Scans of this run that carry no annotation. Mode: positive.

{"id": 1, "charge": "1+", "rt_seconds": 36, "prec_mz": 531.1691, "peaks": {"112.0370": 20, "160.0374": 5, "188.0317": 7, "204.0634": 59, "205.0668": 8, "229.0585": 8, "259.0688": 47, "260.0724": 8, "277.0793": 100, "278.0821": 15}}

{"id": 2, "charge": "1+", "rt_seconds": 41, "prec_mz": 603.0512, "peaks": {"173.0123": 16, "175.0279": 14, "186.9914": 12, "201.0070": 42, "219.0178": 68, "237.0282": 13, "244.9968": 65, "263.0072": 100, "281.1492": 64, "415.0184": 39}}

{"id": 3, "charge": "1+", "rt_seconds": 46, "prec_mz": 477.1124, "peaks": {"87.0562": 10, "133.0608": 24, "161.0211": 71, "164.0365": 8, "330.1013": 12, "331.0786": 33, "332.0871": 9, "340.0798": 23, "404.0952": 100, "405.0995": 22}}

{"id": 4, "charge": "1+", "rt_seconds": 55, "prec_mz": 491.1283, "peaks": {"110.0612": 5, "161.0211": 39, "162.0264": 5, "168.0655": 7, "192.0662": 10, "329.0901": 10, "330.0943": 22, "418.1111": 100, "419.1139": 23, "491.1304": 12}}

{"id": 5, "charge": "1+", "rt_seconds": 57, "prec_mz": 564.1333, "peaks": {"161.0213": 5, "185.0420": 37, "191.0321": 7, "353.0446": 5, "353.0845": 100, "354.0882": 17}}

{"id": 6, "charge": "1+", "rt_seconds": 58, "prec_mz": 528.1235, "peaks": {"146.0619": 8, "152.0320": 64, "161.0213": 12, "188.0320": 9, "188.0708": 39, "205.1001": 8, "234.0412": 8, "299.0686": 8, "317.0745": 100, "318.0846": 18}}

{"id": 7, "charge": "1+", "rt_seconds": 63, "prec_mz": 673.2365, "peaks": {"144.0810": 3, "146.0602": 20, "188.0708": 100, "189.0742": 13, "205.0974": 29, "206.1008": 4}}

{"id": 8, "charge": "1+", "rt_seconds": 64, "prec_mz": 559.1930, "peaks": {"144.0809": 3, "146.0602": 23, "188.0707": 100, "189.0741": 11, "205.0974": 27, "206.1005": 3, "317.0752": 4}}

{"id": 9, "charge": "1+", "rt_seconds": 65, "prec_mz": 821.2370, "peaks": {"146.0620": 9, "163.0413": 6, "185.0419": 13, "188.0707": 40, "205.0973": 12, "352.0602": 4, "352.1007": 100, "353.0941": 34, "354.1035": 9, "491.1328": 6}}

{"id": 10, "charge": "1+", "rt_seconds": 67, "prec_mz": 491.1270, "peaks": {"160.0371": 16, "265.0859": 15, "340.0794": 100, "341.0833": 22, "368.0721": 17, "386.0849": 19, "417.1262": 15, "418.1110": 65, "419.1139": 19, "491.1270": 26}}

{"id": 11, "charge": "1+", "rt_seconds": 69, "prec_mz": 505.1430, "peaks": {"160.0393": 57, "325.0848": 19, "329.1157": 20, "353.0755": 41, "385.1023": 81, "386.1100": 27, "417.1268": 100, "418.1367": 22, "441.0964": 21, "505.1497": 30}}

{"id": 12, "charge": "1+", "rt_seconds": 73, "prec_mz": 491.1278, "peaks": {"160.0370": 16, "294.0782": 15, "312.0852": 15, "340.0794": 100, "341.0830": 21, "368.0743": 16, "417.1268": 17, "418.1107": 79, "419.1130": 16, "491.1271": 25}}

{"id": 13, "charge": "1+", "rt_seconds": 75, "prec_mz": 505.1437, "peaks": {"160.0370": 75, "248.0573": 15, "325.0842": 14, "329.1167": 16, "353.0743": 51, "385.1011": 100, "386.1030": 26, "417.1264": 99, "418.1306": 24, "505.1406": 35}}

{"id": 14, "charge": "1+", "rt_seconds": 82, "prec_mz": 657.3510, "peaks": {"98.0976": 11, "112.1134": 15, "129.1402": 19, "147.0442": 100, "148.0496": 14, "203.1196": 8, "204.1052": 29, "214.1932": 8, "275.1794": 15, "657.3492": 86}}

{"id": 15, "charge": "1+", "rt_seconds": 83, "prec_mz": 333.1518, "peaks": {"84.0816": 1, "86.0966": 27, "120.0566": 1, "130.0871": 1, "171.1009": 1, "173.1310": 2, "177.0566": 1, "227.1219": 5, "315.1377": 3, "333.1512": 100}}

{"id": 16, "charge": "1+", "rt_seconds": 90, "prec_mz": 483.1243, "peaks": {"102.0924": 12, "140.0685": 14, "167.0341": 100, "168.0395": 10, "185.0472": 19, "267.0772": 10, "282.1018": 19, "291.0862": 16, "302.0700": 11, "338.0868": 42}}

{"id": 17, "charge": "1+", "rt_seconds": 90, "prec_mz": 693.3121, "peaks": {"531.2668": 7, "555.2585": 36, "556.2619": 16, "573.1841": 4, "573.2682": 100, "574.2712": 42, "575.2759": 5}}

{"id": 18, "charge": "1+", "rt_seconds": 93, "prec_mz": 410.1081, "peaks": {"112.0764": 4, "120.0822": 4, "136.0770": 8, "139.0398": 6, "156.0788": 9, "193.0878": 3, "213.1271": 9, "245.0630": 100, "246.0708": 11, "410.1056": 59}}

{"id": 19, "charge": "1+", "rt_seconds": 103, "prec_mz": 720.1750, "peaks": {"163.0391": 12, "185.0421": 10, "203.0526": 3, "231.0478": 4, "366.0799": 100, "367.0833": 18, "377.0844": 15, "378.0881": 3}}

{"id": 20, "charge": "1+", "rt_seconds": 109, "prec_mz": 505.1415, "peaks": {"160.0372": 32, "340.0797": 32, "367.0913": 36, "385.1012": 30, "417.1269": 77, "441.0931": 22, "455.1065": 100, "456.1092": 27, "487.1310": 20, "505.1369": 70}}

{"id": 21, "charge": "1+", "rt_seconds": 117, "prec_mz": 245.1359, "peaks": {"86.0966": 11, "87.0998": 1, "132.1018": 1, "245.1359": 100}}

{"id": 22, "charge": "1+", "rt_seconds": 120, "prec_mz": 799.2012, "peaks": {"185.0421": 82, "186.0456": 6, "191.0553": 14, "203.0526": 18, "231.0476": 48, "232.0511": 4, "396.0902": 16, "426.1009": 100, "427.1041": 22, "495.0834": 4}}

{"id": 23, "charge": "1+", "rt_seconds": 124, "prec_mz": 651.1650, "peaks": {"138.0549": 16, "166.0500": 43, "185.0422": 91, "191.0554": 23, "203.0526": 19, "209.9880": 9, "231.0477": 49, "291.9948": 9, "426.1010": 100, "427.1042": 20}}

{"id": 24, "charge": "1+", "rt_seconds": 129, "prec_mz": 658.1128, "peaks": {"198.0341": 40, "226.0292": 17, "254.0239": 39, "317.0713": 31, "373.0613": 29, "391.0720": 33, "447.0615": 75, "448.0650": 19, "465.0723": 100, "466.0756": 24}}

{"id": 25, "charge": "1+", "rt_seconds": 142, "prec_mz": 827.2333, "peaks": {"128.0444": 15, "157.0472": 18, "169.0471": 28, "185.0420": 33, "231.0474": 33, "246.0371": 28, "379.0874": 38, "409.0979": 100, "410.1028": 31, "440.1162": 26}}

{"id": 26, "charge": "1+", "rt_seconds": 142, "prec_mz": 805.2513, "peaks": {"153.0545": 6, "166.0499": 100, "167.0533": 10, "181.0369": 11, "194.0448": 26, "196.0604": 75, "197.0637": 8, "224.0554": 18, "225.0622": 7, "226.0709": 9}}

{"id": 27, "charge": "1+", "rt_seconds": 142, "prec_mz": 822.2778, "peaks": {"153.0545": 7, "166.0499": 34, "181.0369": 13, "194.0448": 10, "196.0604": 100, "197.0638": 10, "224.0554": 38, "225.0618": 11, "226.0709": 7, "256.0813": 23}}

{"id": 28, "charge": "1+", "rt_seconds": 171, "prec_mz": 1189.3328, "peaks": {"85.0285": 14, "299.0542": 62, "329.0655": 18, "367.0816": 30, "395.0761": 63, "413.0865": 86, "414.0905": 21, "431.0970": 100, "432.1008": 23, "449.1078": 55}}

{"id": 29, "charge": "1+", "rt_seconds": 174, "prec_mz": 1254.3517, "peaks": {"174.0761": 39, "299.0543": 50, "327.0496": 22, "329.0652": 37, "339.0500": 32, "341.0654": 20, "359.0760": 16, "496.1234": 36, "532.1448": 100, "533.1482": 28}}

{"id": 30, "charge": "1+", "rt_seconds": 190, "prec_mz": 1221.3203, "peaks": {"395.0755": 10, "431.0984": 10, "432.1088": 10, "435.0687": 13, "453.0793": 36, "467.0951": 11, "599.1393": 12, "613.1517": 20, "631.1633": 100, "632.1672": 34}}

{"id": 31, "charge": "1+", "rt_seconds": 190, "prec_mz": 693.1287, "peaks": {"313.0698": 13, "385.0230": 49, "386.0280": 12, "401.0176": 30, "403.0339": 100, "404.0376": 20, "419.0292": 13, "421.0444": 14, "469.0450": 17, "487.0544": 12}}

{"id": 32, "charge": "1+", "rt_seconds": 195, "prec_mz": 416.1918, "peaks": {"133.1012": 100, "134.1046": 12, "140.0683": 4, "299.0546": 10, "313.0749": 4, "327.0501": 11, "337.0709": 6, "380.0856": 3, "381.0970": 6, "399.1067": 4}}

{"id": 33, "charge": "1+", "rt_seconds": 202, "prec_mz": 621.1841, "peaks": {"287.0545": 49, "313.0698": 37, "329.0650": 16, "343.0814": 100, "344.0847": 22, "353.0654": 22, "415.1028": 15, "425.0865": 23, "443.0973": 49, "475.1234": 23}}

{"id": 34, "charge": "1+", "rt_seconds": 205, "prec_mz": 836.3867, "peaks": {"168.0845": 14, "270.1072": 12, "275.2008": 14, "287.0587": 9, "356.1886": 23, "458.2067": 21, "527.2789": 100, "528.2814": 32, "638.3234": 9, "674.3317": 19}}

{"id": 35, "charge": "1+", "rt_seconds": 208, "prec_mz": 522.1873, "peaks": {"279.0760": 7, "293.0911": 7, "295.1065": 14, "339.0982": 12, "353.1142": 8, "367.0923": 17, "368.0980": 8, "369.1078": 10, "399.1189": 100, "400.1221": 34}}

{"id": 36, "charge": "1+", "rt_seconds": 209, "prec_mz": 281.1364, "peaks": {"81.0711": 28, "93.0710": 12, "95.0867": 24, "109.1021": 10, "123.0817": 11, "234.9641": 10, "249.1144": 100, "250.1162": 10, "261.1204": 10, "264.1639": 29}}

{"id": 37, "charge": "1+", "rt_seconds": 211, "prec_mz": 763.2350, "peaks": {"130.0666": 32, "144.0673": 25, "188.0706": 98, "200.1097": 47, "273.1227": 89, "299.0542": 93, "315.0499": 44, "327.0555": 34, "395.0846": 52, "413.0879": 100}}

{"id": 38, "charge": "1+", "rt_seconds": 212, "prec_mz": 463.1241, "peaks": {"137.0598": 14, "277.1837": 12, "303.0493": 21, "313.0700": 41, "314.0742": 8, "323.0549": 20, "339.0558": 11, "395.0763": 100, "396.0797": 28, "413.0868": 16}}

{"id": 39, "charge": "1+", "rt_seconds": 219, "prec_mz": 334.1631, "peaks": {"120.0822": 9, "194.0476": 8, "228.0926": 8, "257.1282": 59, "258.1314": 14, "289.1406": 20, "304.1512": 77, "317.0544": 14, "318.0642": 8, "334.1620": 100}}

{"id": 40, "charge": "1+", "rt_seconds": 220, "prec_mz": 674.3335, "peaks": {"168.0862": 13, "231.0474": 12, "270.1077": 14, "275.2046": 14, "356.1897": 33, "424.2596": 11, "458.2066": 27, "509.2747": 13, "527.2791": 100, "528.2815": 34}}

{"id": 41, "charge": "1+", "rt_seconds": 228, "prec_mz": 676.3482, "peaks": {"170.0999": 47, "231.0438": 13, "272.1182": 29, "273.1264": 10, "277.2154": 16, "426.2670": 20, "511.2837": 17, "529.2943": 100, "530.2961": 36, "583.3066": 11}}

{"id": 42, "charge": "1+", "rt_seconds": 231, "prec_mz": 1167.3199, "peaks": {"299.0550": 100, "313.0696": 79, "327.0562": 25, "329.0714": 38, "339.0556": 27, "343.0886": 33, "353.0715": 32, "395.0745": 45, "409.0937": 41, "427.1086": 27}}

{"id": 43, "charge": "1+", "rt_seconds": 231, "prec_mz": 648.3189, "peaks": {"162.0221": 29, "179.0486": 34, "231.0431": 30, "233.0589": 18, "371.1634": 24, "380.2256": 24, "483.2520": 25, "501.2625": 100, "502.2669": 32, "503.2058": 21}}

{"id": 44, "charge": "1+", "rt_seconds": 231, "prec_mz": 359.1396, "peaks": {"81.0707": 4, "166.0500": 11, "249.0830": 3, "267.0909": 11, "281.1057": 56, "282.1089": 13, "299.0853": 5, "299.1159": 100, "300.1188": 20, "325.0979": 7}}

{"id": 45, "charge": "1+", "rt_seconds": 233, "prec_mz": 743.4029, "peaks": {"145.1029": 1, "165.1045": 2, "195.0048": 2, "248.9499": 1, "287.0545": 10, "435.1975": 2, "743.4013": 100}}

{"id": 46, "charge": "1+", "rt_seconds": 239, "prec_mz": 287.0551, "peaks": {"90.9768": 10, "93.0708": 2, "121.0300": 1, "121.0658": 1, "153.0202": 2, "201.0939": 2, "220.9382": 4, "240.9134": 2, "261.1118": 5, "287.0548": 100}}

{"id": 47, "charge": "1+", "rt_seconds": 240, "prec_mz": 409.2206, "peaks": {"80.9489": 3, "81.0705": 2, "95.0860": 2, "198.9248": 2, "209.1156": 2, "268.1912": 2, "298.1651": 3, "379.0956": 2, "391.1737": 2, "409.2202": 100}}

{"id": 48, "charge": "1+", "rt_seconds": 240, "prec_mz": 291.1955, "peaks": {"95.0868": 17, "111.0821": 26, "123.0823": 17, "133.1033": 17, "145.1036": 25, "151.0780": 100, "189.1307": 34, "197.1206": 19, "207.1419": 76, "233.1583": 30}}

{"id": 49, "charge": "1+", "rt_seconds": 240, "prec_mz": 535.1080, "peaks": {"86.0966": 7, "125.0000": 4, "184.0735": 66, "185.0771": 6, "287.0546": 100, "288.0581": 21}}

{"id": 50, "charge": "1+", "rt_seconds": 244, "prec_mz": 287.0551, "peaks": {"81.0706": 1, "90.9767": 16, "124.0880": 1, "153.0200": 1, "165.0204": 2, "165.1158": 3, "186.9709": 2, "220.9383": 5, "240.9141": 2, "287.0546": 100}}

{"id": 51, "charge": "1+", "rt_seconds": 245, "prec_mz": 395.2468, "peaks": {"81.0707": 4, "158.1561": 6, "209.1180": 5, "253.1835": 4, "263.1292": 4, "281.0881": 5, "321.1695": 2, "395.2478": 100}}

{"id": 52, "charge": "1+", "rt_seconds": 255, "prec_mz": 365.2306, "peaks": {"81.0707": 1, "123.1176": 1, "293.2146": 1, "295.1548": 1, "297.1028": 1, "325.0963": 1, "365.2302": 100}}

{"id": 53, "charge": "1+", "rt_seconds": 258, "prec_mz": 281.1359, "peaks": {"81.0706": 2, "82.9454": 2, "84.9605": 2, "95.0862": 2, "109.1023": 1, "162.1297": 2, "180.1412": 2, "216.9552": 2, "253.0567": 2, "281.1358": 100}}

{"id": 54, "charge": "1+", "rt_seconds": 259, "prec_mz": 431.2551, "peaks": {"119.0867": 1, "140.0683": 2, "149.1093": 1, "293.1772": 1, "293.1916": 2, "293.2221": 31, "294.2253": 7, "299.0590": 1, "395.2411": 2, "431.2545": 100}}

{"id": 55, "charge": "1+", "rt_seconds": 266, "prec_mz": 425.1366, "peaks": {"90.9776": 8, "168.1040": 6, "220.9381": 9, "232.9321": 6, "268.1634": 5, "268.1905": 100, "269.1941": 34, "349.1753": 7, "407.2083": 5}}

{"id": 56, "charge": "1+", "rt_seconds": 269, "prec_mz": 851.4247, "peaks": {"81.0709": 10, "95.0860": 3, "140.0695": 3, "569.2847": 8, "570.2885": 3, "575.5038": 28, "576.5139": 4, "713.4044": 13, "714.4031": 8, "851.4232": 100}}

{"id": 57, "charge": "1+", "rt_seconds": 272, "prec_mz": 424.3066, "peaks": {"81.0709": 3, "90.9766": 5, "168.1044": 6, "220.9383": 5, "268.1632": 6, "268.1905": 100, "269.1938": 19, "331.1633": 3, "349.1692": 8, "424.3061": 69}}

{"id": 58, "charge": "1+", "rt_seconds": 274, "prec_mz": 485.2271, "peaks": {"90.9773": 4, "134.9821": 17, "220.9370": 3, "317.2121": 4, "350.8972": 5, "373.2349": 100, "374.2387": 29, "391.2523": 3, "469.2425": 11, "485.2269": 27}}

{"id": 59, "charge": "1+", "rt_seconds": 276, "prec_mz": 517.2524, "peaks": {"81.0707": 4, "93.0709": 3, "109.1025": 4, "119.0869": 3, "134.9835": 11, "140.0702": 18, "271.0648": 12, "405.2615": 100, "406.2649": 24, "517.2538": 27}}

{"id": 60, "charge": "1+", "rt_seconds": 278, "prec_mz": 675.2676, "peaks": {"497.1810": 20, "498.1856": 11, "557.2073": 5, "643.2411": 11, "644.2472": 23, "645.2493": 14, "646.2630": 6, "657.2548": 13, "658.2619": 10, "675.2673": 100}}

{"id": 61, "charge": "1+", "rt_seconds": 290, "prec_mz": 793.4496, "peaks": {"379.2458": 15, "380.2491": 4, "437.1936": 100, "438.1969": 30, "439.1996": 3}}

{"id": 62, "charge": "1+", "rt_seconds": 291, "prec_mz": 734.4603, "peaks": {"379.2459": 18, "437.1936": 100, "438.1971": 28, "439.2003": 3}}

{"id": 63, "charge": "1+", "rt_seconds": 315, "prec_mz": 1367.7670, "peaks": {"81.0701": 4, "95.0856": 4, "134.9819": 55, "337.2736": 23, "338.2770": 5, "359.2560": 8, "471.2485": 100, "472.2517": 21}}

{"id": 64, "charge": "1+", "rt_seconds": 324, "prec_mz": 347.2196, "peaks": {"179.1455": 1, "347.2196": 100}}

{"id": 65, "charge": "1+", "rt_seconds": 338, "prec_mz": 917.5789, "peaks": {"479.2453": 10, "493.2599": 5, "537.2484": 6, "551.2656": 100, "552.2702": 55, "553.2748": 11, "579.2606": 4, "639.2827": 18, "640.2856": 9, "917.5812": 9}}

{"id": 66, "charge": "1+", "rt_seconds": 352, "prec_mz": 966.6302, "peaks": {"203.1067": 13, "219.1745": 4, "259.1691": 100, "260.1724": 17}}

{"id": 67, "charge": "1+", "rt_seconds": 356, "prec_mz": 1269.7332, "peaks": {"460.2307": 3, "461.2391": 3, "547.2711": 33, "548.2748": 14, "607.2921": 100, "608.2955": 38, "609.3101": 4}}

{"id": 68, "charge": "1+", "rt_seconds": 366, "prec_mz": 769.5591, "peaks": {"195.0030": 19, "260.1643": 19, "270.1489": 26, "288.1591": 40, "306.1692": 22, "316.1541": 24, "334.1647": 85, "352.1758": 100, "353.1788": 20, "408.2387": 23}}

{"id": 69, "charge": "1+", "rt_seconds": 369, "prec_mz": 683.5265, "peaks": {"216.1385": 15, "234.1488": 12, "244.1331": 22, "262.1435": 21, "280.1540": 11, "290.1382": 18, "308.1487": 100, "309.1518": 18, "326.1597": 10, "364.2124": 9}}

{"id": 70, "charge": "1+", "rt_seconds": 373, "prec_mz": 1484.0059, "peaks": {"81.0708": 4, "519.2919": 27, "520.3057": 7, "597.4969": 8, "709.4910": 6, "797.5185": 100, "798.5205": 48, "799.5389": 7}}

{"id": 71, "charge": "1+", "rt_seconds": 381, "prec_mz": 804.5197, "peaks": {"736.5334": 100, "737.5369": 58, "738.5372": 13}}

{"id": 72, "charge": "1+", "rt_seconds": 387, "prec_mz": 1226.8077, "peaks": {"203.1067": 15, "219.1746": 7, "259.1691": 100, "260.1725": 16}}

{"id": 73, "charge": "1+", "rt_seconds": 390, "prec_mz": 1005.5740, "peaks": {"95.0863": 4, "405.1396": 3, "497.3105": 3, "519.3051": 4, "659.3728": 14, "681.3524": 24, "682.3587": 6, "937.5861": 100, "938.5880": 67, "939.6115": 18}}

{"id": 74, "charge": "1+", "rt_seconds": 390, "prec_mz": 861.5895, "peaks": {"180.1046": 21, "449.2058": 24, "463.2221": 19, "535.2353": 35, "536.2404": 34, "551.2740": 10, "582.2877": 42, "583.2919": 100, "584.2919": 30, "861.5882": 85}}

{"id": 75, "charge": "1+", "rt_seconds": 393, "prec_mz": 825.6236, "peaks": {"242.1579": 17, "260.1644": 17, "262.2527": 53, "270.1534": 16, "288.1587": 32, "306.1691": 25, "334.1648": 78, "335.1682": 15, "352.1757": 100, "353.1789": 22}}

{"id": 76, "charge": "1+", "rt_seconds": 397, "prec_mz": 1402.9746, "peaks": {"533.2549": 86, "534.2577": 44, "535.2599": 9, "592.2679": 32, "593.2755": 100, "594.2784": 51, "595.2938": 7, "871.5734": 98, "872.5768": 89, "873.5804": 30}}

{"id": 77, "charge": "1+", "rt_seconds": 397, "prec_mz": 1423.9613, "peaks": {"313.1805": 12, "539.2416": 100, "540.2448": 49, "541.2479": 8, "553.3893": 17, "554.3933": 8, "615.2580": 7, "893.5546": 20, "894.5577": 21, "895.5634": 6}}

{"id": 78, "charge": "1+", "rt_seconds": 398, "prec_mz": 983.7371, "peaks": {"187.0365": 13, "313.1476": 4, "313.1801": 79, "314.1830": 15, "453.3423": 6, "553.3896": 100, "554.3920": 37, "555.4009": 6}}

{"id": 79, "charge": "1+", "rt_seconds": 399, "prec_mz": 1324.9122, "peaks": {"539.2416": 100, "540.2444": 62, "541.2479": 7, "615.2571": 7, "616.2620": 5, "893.5535": 15, "894.5580": 20, "895.5544": 5}}

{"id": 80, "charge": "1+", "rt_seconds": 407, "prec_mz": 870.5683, "peaks": {"459.2171": 11, "460.2240": 9, "461.2315": 8, "505.2181": 3, "519.2377": 4, "533.2543": 100, "534.2571": 21, "592.2677": 32, "593.2753": 97, "594.2786": 21}}

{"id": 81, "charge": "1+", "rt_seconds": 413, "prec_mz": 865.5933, "peaks": {"257.0815": 7, "409.1980": 38, "410.2075": 7, "477.2599": 23, "545.3344": 6, "629.3878": 10, "697.4551": 7, "847.5858": 53, "848.5868": 29, "865.5928": 100}}

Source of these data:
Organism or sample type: Zea mays with Bacillus subtilis
Acquired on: Q-Exactive
Preparation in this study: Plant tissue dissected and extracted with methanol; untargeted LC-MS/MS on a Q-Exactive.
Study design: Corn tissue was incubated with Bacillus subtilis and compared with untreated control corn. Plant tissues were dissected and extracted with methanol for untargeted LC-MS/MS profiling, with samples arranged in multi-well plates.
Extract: methanol
Material: corn plant tissue
Treatment: Bacillus subtilis inoculation
Project: Corn-Bacillus Interaction V
MassIVE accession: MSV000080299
